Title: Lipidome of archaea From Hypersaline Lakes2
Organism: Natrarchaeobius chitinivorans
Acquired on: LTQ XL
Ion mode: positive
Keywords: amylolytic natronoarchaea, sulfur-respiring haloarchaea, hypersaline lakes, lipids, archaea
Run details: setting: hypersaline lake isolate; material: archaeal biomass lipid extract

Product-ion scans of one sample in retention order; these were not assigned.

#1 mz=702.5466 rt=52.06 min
- 694.7628, int 382
- 694.0451, int 965
- 691.6332, int 236
- 685.5557, int 204
- 683.5357, int 329
- 672.2819, int 250
- 649.9929, int 184
- 569.2380, int 1000
- 273.7238, int 262
- 221.2324, int 184

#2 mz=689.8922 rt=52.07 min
- 682.1428, int 106
- 681.1960, int 1000
- 637.2371, int 173
- 569.0813, int 368
- 385.8125, int 101
- 364.0741, int 147
- 357.2869, int 89
- 342.0027, int 109
- 251.8265, int 115
- 177.1662, int 88

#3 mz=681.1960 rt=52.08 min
- 659.2042, int 297
- 637.0745, int 192
- 569.0938, int 1000
- 560.3074, int 204
- 385.8157, int 361
- 363.9104, int 249
- 341.8517, int 331
- 319.6923, int 189
- 265.2616, int 196
- 251.8170, int 396

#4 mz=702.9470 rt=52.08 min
- 694.6961, int 560
- 693.9647, int 1000
- 684.6259, int 149
- 683.7648, int 160
- 672.2169, int 164
- 650.2850, int 197
- 570.1044, int 145
- 569.0891, int 574
- 377.0167, int 141
- 221.1741, int 154

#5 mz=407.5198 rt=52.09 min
- 362.3811, int 32
- 361.3574, int 277
- 360.4171, int 1000

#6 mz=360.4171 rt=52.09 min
- 345.2971, int 918
- 343.1647, int 1000
- 315.1614, int 1000

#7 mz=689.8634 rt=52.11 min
- 681.6116, int 437
- 681.0090, int 1000
- 672.3450, int 165
- 659.2444, int 201
- 637.2717, int 228
- 569.6000, int 375
- 568.9365, int 462
- 363.9356, int 165
- 357.2291, int 156
- 273.8565, int 144

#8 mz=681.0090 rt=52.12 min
- 658.9998, int 455
- 637.2592, int 419
- 568.9083, int 1000
- 386.0077, int 229
- 363.9052, int 444
- 341.7765, int 393
- 313.3725, int 336
- 273.8506, int 329
- 251.7964, int 316
- 221.1866, int 313

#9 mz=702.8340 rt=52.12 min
- 694.3065, int 1000
- 693.1618, int 115
- 685.5414, int 90
- 684.6057, int 109
- 672.2283, int 97
- 650.0132, int 149
- 569.1348, int 438
- 265.2385, int 90
- 251.7232, int 103
- 229.9034, int 83

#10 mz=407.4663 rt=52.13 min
- 399.8054, int 627
- 398.2491, int 436
- 394.6887, int 398
- 391.4007, int 1000
- 390.2699, int 557
- 389.1245, int 654
- 388.1856, int 234
- 295.2264, int 302
- 240.2144, int 211
- 218.1620, int 403

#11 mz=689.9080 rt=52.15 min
- 681.2224, int 1000
- 637.0097, int 83
- 569.1219, int 420
- 385.9253, int 129
- 357.2611, int 86
- 342.0858, int 123
- 313.2711, int 96
- 273.8452, int 79
- 251.8415, int 98
- 221.2135, int 94

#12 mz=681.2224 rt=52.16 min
- 636.9258, int 265
- 569.5993, int 357
- 568.9141, int 1000
- 363.7586, int 305
- 357.2804, int 299
- 341.8004, int 371
- 319.8879, int 326
- 313.2575, int 332
- 265.2684, int 293
- 229.7777, int 274
